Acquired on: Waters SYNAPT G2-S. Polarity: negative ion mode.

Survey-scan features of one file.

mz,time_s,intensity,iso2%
452.084,98,2.1e3,-
178.052,98,1.9e3,-
497.116,98,1.6e3,-
424.087,98,1.3e3,-
285.073,98,1.2e3,-
373.044,98,9.4e2,-
179.056,98,8.6e2,-
260.078,98,5.7e2,-
139.039,99,5.3e3,-
329.052,99,5.0e3,-
250.075,99,2.5e3,-
190.018,99,1.6e3,-
213.088,99,1.3e3,-
335.099,99,1.3e3,-
505.082,99,1.1e3,-
382.122,99,9.4e2,-
306.119,99,6.1e2,-
380.107,99,5.0e2,-
281.124,101,3.7e3,-
213.040,101,3.2e3,-
351.058,101,2.9e3,-
388.090,101,2.6e3,-
435.079,101,2.3e3,72
299.125,101,2.0e3,-
200.057,101,1.7e3,-
145.014,101,1.7e3,-
582.254,101,1.5e3,-
418.130,101,1.5e3,-
285.109,101,1.0e3,-
242.068,101,8.7e2,-
381.097,101,7.3e2,-
338.055,101,7.3e2,-
653.157,101,7.0e2,-
315.119,101,6.4e2,-
254.982,102,2.1e3,-
257.077,102,1.4e3,-
333.081,102,1.1e3,-
521.108,102,1.1e3,-
287.125,102,6.6e2,-
191.056,103,5.1e3,-
248.971,103,4.6e3,-
323.039,103,4.4e3,-
293.088,103,4.2e3,-
288.018,103,3.3e3,-
342.083,103,2.7e3,-
283.044,103,2.6e3,-
115.039,103,2.4e3,-
169.014,103,1.9e3,-
262.003,103,1.3e3,-
211.061,103,1.1e3,-
173.045,104,5.4e3,-
339.077,104,3.4e3,-
230.013,104,3.3e3,-
252.088,104,3.2e3,-
341.091,104,3.1e3,-
291.018,104,3.0e3,-
491.105,104,2.6e3,-
218.103,104,2.5e3,-
129.055,104,2.0e3,-
227.067,104,1.8e3,-
246.007,104,1.8e3,-
428.045,104,1.8e3,-
228.088,104,1.6e3,-
491.140,104,1.6e3,-
260.024,104,1.5e3,-
276.019,104,1.5e3,-
351.129,104,1.3e3,-
445.099,104,1.2e3,-
187.061,104,1.1e3,-
152.035,104,1.1e3,-
307.103,104,6.9e2,-
277.084,105,5.4e3,-
625.103,105,4.2e3,-
103.003,105,3.1e3,-
246.098,105,2.5e3,-
157.014,105,2.4e3,-
347.146,105,2.3e3,-
484.110,105,2.0e3,-
289.141,105,1.2e3,-
533.152,105,1.2e3,-
387.126,105,1.1e3,-
423.061,105,7.6e2,-
396.032,105,6.9e2,-
247.083,105,5.9e2,-
543.100,106,5.4e3,-
343.068,106,5.3e3,-
425.076,106,5.2e3,-
187.109,106,4.4e3,-
320.081,106,3.9e3,-
276.055,106,3.8e3,-
305.045,106,3.2e3,-
273.109,106,2.5e3,-
377.109,106,2.4e3,-
141.019,106,2.1e3,-
373.114,106,2.0e3,-
262.039,106,1.6e3,-
261.055,106,1.4e3,-
495.084,106,1.2e3,-
292.049,106,1.2e3,-
339.071,106,1.2e3,-
234.007,106,1.1e3,-
361.079,106,1.1e3,-
180.066,106,9.2e2,-
145.050,106,5.5e2,-
405.106,106,4.9e2,-
139.040,107,4.1e3,-
232.027,107,4.0e3,-
317.136,107,3.9e3,-
243.992,107,3.6e3,-
383.103,107,3.3e3,-
345.082,107,3.3e3,-
605.134,107,3.2e3,-
323.135,107,2.2e3,-
466.100,107,2.2e3,-
435.024,107,2.2e3,-
364.106,107,2.1e3,-
258.008,107,2.0e3,-
393.050,107,1.8e3,-
218.013,107,1.8e3,-
374.021,107,1.5e3,-
198.077,107,1.4e3,-
429.105,107,1.4e3,-
467.099,107,1.3e3,-
341.147,107,1.3e3,-
437.040,107,1.3e3,-
431.121,107,1.0e3,-
348.086,107,9.3e2,-
337.114,107,8.7e2,-
363.129,107,5.7e2,-
329.088,108,5.1e3,-
337.029,108,4.2e3,-
343.104,108,3.9e3,-
414.109,108,3.4e3,-
310.097,108,3.1e3,-
175.061,108,2.8e3,-
244.028,108,2.2e3,-
307.048,108,2.0e3,-
385.125,108,1.9e3,-
349.113,108,1.6e3,-
200.093,108,1.6e3,-
211.028,108,1.1e3,-
169.050,108,8.0e2,-
111.045,108,6.5e2,-
159.032,109,4.3e3,-
179.035,109,4.2e3,-
509.063,109,3.9e3,-
165.056,109,3.0e3,-
236.059,109,3.0e3,-
407.030,109,3.0e3,-
333.029,109,2.7e3,-
403.124,109,2.4e3,-
350.055,109,2.3e3,-
227.056,109,2.2e3,-
124.007,109,2.1e3,-
124.040,109,2.0e3,-
301.141,109,1.8e3,-
196.061,109,1.7e3,-
127.040,109,1.2e3,-
318.029,109,8.0e2,-
178.051,109,7.8e2,-
170.082,109,6.5e2,-
389.073,110,5.5e3,-
373.078,110,4.2e3,-
131.035,110,4.2e3,-
352.105,110,3.8e3,-
218.978,110,3.2e3,-
322.097,110,2.9e3,-
347.094,110,2.6e3,-
275.113,110,2.6e3,-
309.120,110,2.0e3,-
193.035,110,1.9e3,-
246.044,110,1.5e3,-
461.131,110,1.3e3,-
391.124,110,9.7e2,-
231.124,110,6.0e2,-
469.132,110,5.1e2,-
479.086,112,5.5e3,-
262.986,112,5.5e3,-
359.099,112,4.7e3,-
197.045,112,4.6e3,-
270.109,112,3.4e3,-
366.082,112,3.2e3,-
449.041,112,3.1e3,-
495.151,112,3.0e3,-
212.002,112,2.9e3,-
327.072,112,2.8e3,-
288.109,112,2.7e3,-
264.091,112,2.7e3,-
417.103,112,2.6e3,-
362.092,112,1.9e3,-
272.024,112,1.8e3,-
209.048,112,1.7e3,-
241.035,112,1.6e3,-
305.086,112,1.6e3,-
341.050,112,1.6e3,-
519.101,112,1.6e3,-
124.016,112,1.4e3,-
435.095,112,1.3e3,-
419.029,112,1.3e3,-
266.069,113,5.6e3,-
291.018,113,3.9e3,-
108.021,113,3.4e3,-
282.990,113,2.8e3,-
559.078,113,2.2e3,-
366.124,113,2.1e3,-
202.017,113,1.5e3,-
437.076,113,9.6e2,-
514.994,114,4.9e3,-
278.070,114,3.3e3,-
303.018,114,3.0e3,-
225.077,114,1.3e3,-
427.020,115,3.2e3,-
214.965,115,3.1e3,-
709.125,115,2.8e3,-
766.148,115,1.6e3,-
222.077,116,5.3e3,-
415.089,116,4.6e3,-
287.023,116,3.4e3,-
325.096,116,2.5e3,-
216.088,116,2.5e3,-
283.988,116,2.4e3,-
451.173,116,2.0e3,-
423.024,116,1.7e3,-
331.050,116,1.6e3,-
347.135,116,1.6e3,-
350.947,116,1.0e3,-
559.043,116,5.5e2,-
394.154,116,5.5e2,-
265.078,116,4.5e2,-
206.046,117,5.1e3,-
284.125,117,4.6e3,-
275.023,117,4.5e3,-
203.997,117,4.4e3,-
421.046,117,3.8e3,-
310.072,117,2.7e3,-
280.086,117,2.4e3,-
202.108,117,2.0e3,-
263.024,117,1.8e3,-
715.232,117,1.0e3,-
316.050,117,8.9e2,-
388.037,117,8.1e2,-
363.131,117,7.3e2,-
400.962,118,4.7e3,-
264.091,118,3.5e3,-
309.011,118,2.9e3,-
189.268,118,6.2e2,-
593.152,119,5.7e3,-
284.027,119,5.0e3,-
395.029,119,4.2e3,-
249.007,119,2.9e3,-
176.986,119,2.5e3,-
333.119,119,2.0e3,-
189.349,119,1.6e3,-
333.008,119,1.5e3,-
189.336,119,1.4e3,-
302.071,119,1.1e3,-
189.359,119,1.0e3,-
479.110,119,6.7e2,-
335.135,120,4.9e3,-
244.976,120,3.8e3,-
228.088,120,2.6e3,-
419.192,120,2.5e3,-
193.035,120,2.4e3,-
543.047,120,2.4e3,-
165.019,120,1.5e3,-
417.105,120,1.4e3,-
389.145,120,1.0e3,-
382.017,120,4.2e2,-
137.024,121,5.7e3,-
200.986,121,4.4e3,-
361.114,121,4.1e3,-
415.161,121,3.9e3,-
203.002,121,3.2e3,-
121.029,121,2.8e3,-
403.198,121,2.2e3,-
343.103,121,1.9e3,-
429.104,121,1.9e3,-
277.003,121,1.7e3,-
162.023,121,1.6e3,-
413.146,121,1.6e3,-
285.077,121,1.5e3,-
128.035,121,1.5e3,-
337.150,121,1.4e3,-
348.112,121,1.3e3,-
274.987,121,1.1e3,-
287.150,121,9.2e2,-
392.136,121,9.1e2,-
449.112,121,6.7e2,-
611.160,121,4.9e2,-
230.013,123,5.6e3,-
313.056,123,5.4e3,-
191.019,123,4.1e3,-
389.182,123,4.0e3,-
719.079,123,3.4e3,-
417.177,123,2.9e3,-
217.108,123,2.8e3,-
355.105,123,2.7e3,-
123.008,123,2.6e3,-
287.023,123,2.1e3,-
209.029,123,1.9e3,-
377.147,123,1.8e3,-
431.157,123,1.7e3,-
357.119,123,1.4e3,-
338.128,123,1.3e3,-
607.133,123,1.3e3,-
453.035,123,1.1e3,-
450.142,123,1.1e3,-
289.039,123,1.0e3,-
171.012,123,8.7e2,-
379.162,123,7.8e2,-
288.091,123,6.9e2,-
361.152,123,6.7e2,-
419.155,123,5.0e2,-
329.088,124,4.3e3,-
307.086,124,4.0e3,-
457.183,124,3.6e3,-
190.054,124,2.5e3,-
445.079,124,1.9e3,-
637.106,124,1.0e3,-
675.161,125,5.4e3,-
195.066,125,4.0e3,-
149.060,125,3.5e3,-
190.992,125,3.4e3,-
365.146,125,3.0e3,-
256.976,125,1.9e3,-
290.035,125,1.6e3,-
209.046,125,1.3e3,-
609.148,126,4.4e3,-
232.000,126,4.0e3,-
511.057,126,4.0e3,-
269.046,126,3.6e3,-
387.130,126,3.3e3,-
191.035,126,3.1e3,-
324.058,126,2.9e3,-
290.071,126,2.0e3,-
289.003,126,1.7e3,-
253.072,126,1.6e3,-
321.117,126,9.0e2,-
375.034,126,7.5e2,-
345.115,126,6.7e2,-
589.123,126,6.3e2,-
383.099,127,3.5e3,-
291.018,127,3.2e3,-
327.073,127,2.3e3,-
244.029,127,1.9e3,-
317.034,127,1.8e3,-
332.081,127,1.7e3,-
188.038,127,1.6e3,-
258.135,127,1.6e3,-
587.109,127,1.4e3,-
318.065,127,1.4e3,-
189.113,127,1.0e3,-
376.144,127,8.8e2,-
266.994,128,4.4e3,-
241.001,128,3.5e3,-
315.018,128,3.0e3,-
241.119,128,1.8e3,-
245.260,128,1.4e3,-
311.073,128,1.2e3,-
282.968,128,9.7e2,-
218.997,129,5.1e3,-
491.033,129,3.5e3,-
153.019,129,2.9e3,-
137.060,129,2.6e3,-
594.152,129,2.2e3,-
324.970,129,2.1e3,-
633.188,129,2.0e3,-
530.987,129,1.6e3,-
274.987,129,1.5e3,-
214.108,129,1.2e3,-
342.980,129,9.6e2,-
405.214,130,4.6e3,-
220.062,130,3.9e3,-
249.012,130,1.9e3,-
703.202,130,1.6e3,-
245.453,130,1.4e3,-
348.131,130,1.2e3,-
335.118,130,1.2e3,-
809.163,130,1.2e3,-
334.097,130,1.0e3,-
259.118,130,6.7e2,-
375.132,131,3.1e3,-
457.184,131,2.5e3,-
279.000,131,2.5e3,-
661.184,131,1.8e3,-
278.107,131,1.2e3,-
720.157,131,1.0e3,-
179.882,131,7.5e2,-
495.978,132,3.6e3,-
462.969,132,3.3e3,-
425.012,132,2.4e3,-
230.103,132,1.8e3,-
212.401,132,1.6e3,-
458.024,132,1.5e3,-
385.114,132,1.3e3,-
212.469,132,1.1e3,-
287.057,132,9.4e2,-
212.393,132,9.0e2,-
201.023,132,9.0e2,-
291.960,132,9.0e2,-
